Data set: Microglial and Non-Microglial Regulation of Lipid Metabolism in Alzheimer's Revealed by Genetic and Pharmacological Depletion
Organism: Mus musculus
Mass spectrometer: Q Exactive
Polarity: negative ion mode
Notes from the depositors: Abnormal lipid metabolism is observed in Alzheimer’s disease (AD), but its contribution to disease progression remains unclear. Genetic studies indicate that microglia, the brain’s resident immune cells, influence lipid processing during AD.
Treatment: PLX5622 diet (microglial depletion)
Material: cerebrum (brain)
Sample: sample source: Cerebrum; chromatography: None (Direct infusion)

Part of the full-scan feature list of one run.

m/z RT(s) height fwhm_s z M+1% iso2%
617.355 162 4.1e4 8 - - -
601.360 162 3.8e4 8 - - -
626.444 162 3.6e4 6 - - -
728.556 163 8.5e4 6 - - -
913.528 163 8.5e4 8 - - -
782.432 163 8.5e4 3 - - -
900.923 163 8.4e4 8 - - -
876.621 163 8.4e4 5 - - -
776.557 163 8.0e4 6 - - -
620.919 163 7.7e4 3 - - -
700.525 163 7.6e4 5 - - -
852.573 163 7.6e4 4 - - -
892.616 163 7.5e4 8 - - -
787.566 163 7.5e4 5 - - -
948.838 163 7.4e4 3 - - -
821.543 163 7.4e4 6 - - -
798.535 163 7.3e4 6 - - -
553.279 163 7.0e4 6 - - -
733.413 163 7.0e4 4 - - -
846.525 163 6.7e4 9 1 51 -
713.994 163 6.6e4 5 - - -
722.511 163 6.6e4 3 - - -
660.387 163 6.6e4 5 - - -
838.540 163 6.4e4 8 - - -
550.518 163 6.4e4 6 - - -
703.516 163 6.4e4 5 - - -
729.455 163 6.4e4 6 - - -
874.605 163 6.3e4 5 - - -
826.548 163 6.3e4 4 - - -
678.402 163 6.2e4 5 - - -
974.917 163 6.1e4 4 - - -
730.546 163 5.8e4 10 - - -
835.564 163 5.7e4 6 - - -
786.391 163 5.7e4 4 - - -
801.545 163 5.6e4 6 - - -
678.462 163 5.5e4 8 - - -
587.344 163 5.5e4 5 - - -
976.421 163 5.3e4 6 - - -
623.571 163 5.3e4 9 - - -
675.484 163 5.2e4 6 - - -
779.576 163 5.1e4 6 - - -
813.581 163 5.0e4 5 1 71 -
808.432 163 4.9e4 8 - - -
750.480 163 4.7e4 19 - - -
992.416 163 4.6e4 6 - - -
840.932 163 4.6e4 9 - - -
781.531 163 4.5e4 5 - - -
866.538 163 4.2e4 7 - - -
855.499 163 4.0e4 5 - - -
604.313 163 3.9e4 13 - - -
696.466 163 3.5e4 8 - - -
580.337 163 3.4e4 7 - - -
815.419 163 3.3e4 5 - - -
660.446 163 7.1e4 6 - - -
601.950 163 6.4e4 5 - - -
712.484 163 5.1e4 16 - - -
909.423 163 4.8e4 5 - - -
967.922 164 4.0e4 7 - - -
742.537 166 7.6e4 2 - - -
727.545 166 7.4e4 5 - - -
863.608 166 7.1e4 7 - - -
747.495 166 6.6e4 7 - - -
893.619 166 5.0e4 3 - - -
683.499 166 4.5e4 15 - - -
658.938 166 4.0e4 4 - - -
582.516 166 3.5e4 5 - - -
892.531 166 3.4e4 8 - - -
854.495 166 4.7e4 18 - - -
613.301 166 3.6e4 5 - - -
870.620 166 3.6e4 6 - - -
776.557 169 8.6e4 6 - - -
974.785 169 7.8e4 7 - - -
812.578 169 7.3e4 10 - - -
734.939 169 6.7e4 7 - - -
829.461 169 6.2e4 3 - - -
893.428 169 5.9e4 5 - - -
876.585 169 5.9e4 5 - - -
858.496 169 5.5e4 10 - - -
754.573 169 5.4e4 12 - - -
562.518 169 5.2e4 20 - - -
760.441 169 5.1e4 4 - - -
740.007 169 5.1e4 4 - - -
639.461 169 4.8e4 13 - - -
809.612 169 4.5e4 6 - - -
795.515 169 4.2e4 9 - - -
995.124 169 4.2e4 8 - - -
728.511 169 4.0e4 14 - - -
589.460 169 3.9e4 4 - - -
657.484 169 3.8e4 8 - - -
990.922 169 3.7e4 7 - - -
862.234 169 3.7e4 3 - - -
860.542 169 3.7e4 10 - - -
567.273 169 3.6e4 6 - - -
621.450 169 3.4e4 4 - - -
743.541 169 3.1e4 5 - - -
779.577 169 2.9e4 3 - - -
551.522 169 2.9e4 5 - - -
767.936 169 7.3e4 4 - - -
880.503 169 3.3e4 10 - - -
966.917 169 3.3e4 5 - - -
